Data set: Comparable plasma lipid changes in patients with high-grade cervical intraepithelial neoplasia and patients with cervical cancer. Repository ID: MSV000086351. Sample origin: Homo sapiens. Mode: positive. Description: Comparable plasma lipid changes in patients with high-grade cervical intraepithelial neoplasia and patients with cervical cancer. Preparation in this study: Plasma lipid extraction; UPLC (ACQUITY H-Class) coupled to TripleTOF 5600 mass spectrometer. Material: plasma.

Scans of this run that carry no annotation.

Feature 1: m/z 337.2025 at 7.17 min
337.205 999
337.198 888
59.063 440
59.068 330
59.077 72
236.142 72
58.887 36

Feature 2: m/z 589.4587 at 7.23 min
589.458 999
59.060 70
348.929 70
453.313 70
460.989 70
465.864 70
483.940 70
486.994 70
527.900 70
527.946 70

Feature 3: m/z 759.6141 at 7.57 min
701.561 999
701.554 957
701.569 808
701.542 705
701.576 659
759.617 620
759.605 581
701.584 475
701.531 220
184.075 145

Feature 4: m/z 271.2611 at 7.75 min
55.060 999
57.073 999
128.078 999
137.125 999
145.122 999
151.083 999
154.138 999
158.110 999
159.151 999
169.063 999

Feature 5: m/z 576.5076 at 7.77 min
576.504 999
576.514 777
295.091 54
306.851 54
368.970 54
401.059 54
456.787 54
472.333 54
489.013 54
516.894 54

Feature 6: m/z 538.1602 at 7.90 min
538.153 999
538.162 704
281.045 125
521.112 125
521.131 125
505.100 81
132.142 40

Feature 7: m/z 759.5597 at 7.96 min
759.550 999
759.569 806
759.561 667
701.553 45
59.071 22

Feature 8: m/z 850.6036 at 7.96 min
850.595 999
850.616 805
850.608 705
792.535 430
792.547 409
792.559 384
792.571 361
792.579 284
792.511 118

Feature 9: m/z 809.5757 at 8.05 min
809.568 999
793.532 76
803.546 76

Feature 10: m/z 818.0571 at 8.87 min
818.060 999
818.048 906
818.068 737
806.568 614
807.579 614
806.560 554
807.559 476
806.548 324

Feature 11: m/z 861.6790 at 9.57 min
861.668 999
821.564 183

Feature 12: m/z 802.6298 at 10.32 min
802.629 999
802.641 645
744.577 558
744.557 470
744.592 470
744.584 391
744.604 304
744.550 171

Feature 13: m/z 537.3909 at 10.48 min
537.386 999
537.399 570
537.392 519
520.135 153
281.055 93
282.041 93
504.103 93

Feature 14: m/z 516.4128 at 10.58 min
516.413 999
516.407 696
330.213 209
143.013 150
329.215 91
330.229 91
348.230 91
144.022 59
514.797 59
115.021 29

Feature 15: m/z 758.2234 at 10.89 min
732.592 999
758.212 999
732.615 803

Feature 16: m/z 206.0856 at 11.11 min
150.028 999
149.023 331
149.019 285
149.026 238
149.016 191
146.916 145
206.082 145
206.088 145
57.074 47

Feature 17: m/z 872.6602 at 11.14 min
872.660 999
872.651 860
872.672 860
814.608 643
814.624 573
814.596 496
814.588 426

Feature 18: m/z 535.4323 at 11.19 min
519.137 999
518.416 755
535.427 487
190.113 244

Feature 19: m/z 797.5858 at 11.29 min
797.583 999
797.595 999
786.604 868
786.612 784
786.580 566
786.628 512
787.603 471

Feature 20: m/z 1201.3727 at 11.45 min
1201.356 999
1201.370 875
808.564 242
808.576 121
809.565 92

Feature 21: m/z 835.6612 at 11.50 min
835.652 999
835.669 471
777.613 464
777.629 309
777.605 268

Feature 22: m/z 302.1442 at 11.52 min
302.143 999
285.241 63
88.109 31
89.060 31
215.161 31
218.098 31
218.200 31
219.136 31
223.136 31
242.142 31

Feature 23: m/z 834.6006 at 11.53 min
834.599 999
834.591 820
776.617 560
776.625 530
776.609 523
776.633 493
776.589 418
776.581 348

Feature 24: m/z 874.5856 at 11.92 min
874.592 999
874.579 920
814.498 294
814.490 253
814.518 211

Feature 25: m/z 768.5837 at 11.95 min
768.586 999
768.574 741
147.990 48
694.713 48
708.296 48

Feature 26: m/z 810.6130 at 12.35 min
810.603 999
810.619 433
752.564 89
752.514 44

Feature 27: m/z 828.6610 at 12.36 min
828.664 999
828.672 743
770.613 412
770.582 357
770.594 357
770.625 357
770.570 306
770.606 306
797.647 100

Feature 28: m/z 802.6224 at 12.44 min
802.629 999
802.621 929
752.552 115
184.074 37

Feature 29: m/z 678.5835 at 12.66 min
678.575 999
678.590 993
59.062 177
59.074 114

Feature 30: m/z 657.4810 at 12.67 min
657.479 999
657.472 592
59.061 44
640.304 44
640.458 44
640.515 44

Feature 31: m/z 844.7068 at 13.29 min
786.656 999
844.709 752
844.718 742
844.701 655
786.644 601
786.668 548
786.680 354
786.620 344
785.638 97

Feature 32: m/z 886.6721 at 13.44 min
886.685 999
886.677 578
439.266 157
439.284 80

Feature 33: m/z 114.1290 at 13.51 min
114.129 999
114.130 999
72.082 645
54.041 322
56.021 322
57.942 322
67.059 322
68.012 322
68.049 322
69.071 322

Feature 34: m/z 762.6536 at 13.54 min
762.652 999
762.663 737
184.072 67

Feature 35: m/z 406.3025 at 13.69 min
406.308 999
406.299 906
59.071 47

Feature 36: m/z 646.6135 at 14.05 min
628.595 999
646.604 901
628.609 700
646.619 651
628.581 500
628.588 500
628.624 299
628.634 152
628.553 98
160.060 49

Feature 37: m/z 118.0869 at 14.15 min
118.084 999
118.087 909
118.090 666
86.097 577
58.071 333
86.100 333
58.075 252
72.082 252
100.113 252
101.118 252

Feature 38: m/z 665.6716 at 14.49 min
665.665 999
665.672 868
59.069 168
59.061 82
647.617 82

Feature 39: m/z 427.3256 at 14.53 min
427.331 999
427.323 993
185.112 93

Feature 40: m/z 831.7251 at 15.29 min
831.710 999
831.726 867
831.697 592
831.742 466
831.685 460
831.673 214
831.762 152
831.616 120
831.632 120
831.640 120

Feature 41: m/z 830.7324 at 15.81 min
830.736 999
830.720 725
830.708 470
830.696 378
830.793 351
830.761 312
830.769 247
830.777 184
830.785 181
830.683 155

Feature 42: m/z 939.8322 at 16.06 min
939.825 999
939.843 542
939.812 385
939.856 314
939.804 309
939.791 253
939.877 177
939.782 128
939.886 101
939.899 101

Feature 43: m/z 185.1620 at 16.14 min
185.161 999
84.080 168
84.082 168
84.085 168
84.087 168
126.095 168
100.111 109

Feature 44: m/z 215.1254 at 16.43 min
215.124 999
215.128 500
59.062 223
156.953 223
59.075 168
84.087 109
127.085 109
173.128 109

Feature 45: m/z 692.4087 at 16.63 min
692.413 999
414.267 662
414.273 554
413.255 500
413.264 391
413.275 282
301.151 217

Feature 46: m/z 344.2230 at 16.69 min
327.199 999
327.193 901
327.204 852
344.223 852
344.218 646
327.209 597
327.078 451
327.214 451
327.071 402
327.188 304

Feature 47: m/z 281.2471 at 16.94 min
151.027 999
150.027 791
207.092 791
151.034 662
149.021 597
207.086 597
150.023 532
149.026 467
151.022 337
205.086 337

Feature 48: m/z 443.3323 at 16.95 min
443.330 999
59.065 49

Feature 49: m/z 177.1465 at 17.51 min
177.148 999
177.144 574
59.052 430
101.096 285
101.102 285
101.094 238
149.025 238
59.048 191
149.018 145
101.089 93

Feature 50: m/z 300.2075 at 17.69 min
283.173 999
283.180 722
300.205 722
283.166 500
300.210 386
133.084 168
242.042 168
89.057 109
283.207 109
298.065 54

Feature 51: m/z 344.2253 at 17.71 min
327.201 999
344.223 691
327.196 533
327.209 496
327.073 346
327.191 308
327.083 270
327.214 270
327.012 195
133.091 150

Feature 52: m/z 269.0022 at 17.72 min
269.004 999
186.993 589
186.989 455
186.999 455
251.970 321
104.991 178
104.994 178
187.028 134

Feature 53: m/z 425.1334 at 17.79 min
425.136 999
282.974 89

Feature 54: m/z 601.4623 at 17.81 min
601.446 999
601.456 754
601.474 696
601.463 548
601.422 401
601.432 401
601.439 401
601.508 304
601.179 196
601.501 196

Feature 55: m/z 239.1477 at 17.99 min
239.147 999
89.060 110
133.086 110
133.089 110
221.154 75
84.085 71
133.078 71
155.082 71
169.096 71
177.112 71

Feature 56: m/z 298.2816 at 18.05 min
298.282 999
248.248 132
266.247 132
84.083 85
128.951 85
168.144 85
248.234 85
253.918 85
265.254 85
266.252 85

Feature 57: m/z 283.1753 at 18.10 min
283.174 999
221.131 109
59.060 54
84.081 54
144.142 54
149.130 54
153.096 54
265.254 54
266.178 54
268.157 54

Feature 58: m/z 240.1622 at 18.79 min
127.085 999
180.980 671
127.088 508
195.125 508
84.086 327
89.060 327
137.134 327
180.972 327
198.121 327
198.893 327

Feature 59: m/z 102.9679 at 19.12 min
60.048 999
61.047 803
102.972 803
61.051 607
61.084 607
60.083 392
61.060 392
61.089 392
75.100 392
102.964 392

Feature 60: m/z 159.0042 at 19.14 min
98.978 999
98.975 919
159.004 186
54.987 113
99.976 113
59.065 77
98.097 77
54.991 73
75.061 73
99.984 73

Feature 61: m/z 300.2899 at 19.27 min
283.176 999
283.167 488
283.183 422
133.081 119
177.116 119
89.059 89
300.291 89
214.946 59
240.984 59
265.178 59

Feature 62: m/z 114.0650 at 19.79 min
114.062 999
55.059 500
69.084 500
72.046 500
77.040 500
79.064 500
85.080 500
96.048 500
96.078 500
96.080 500
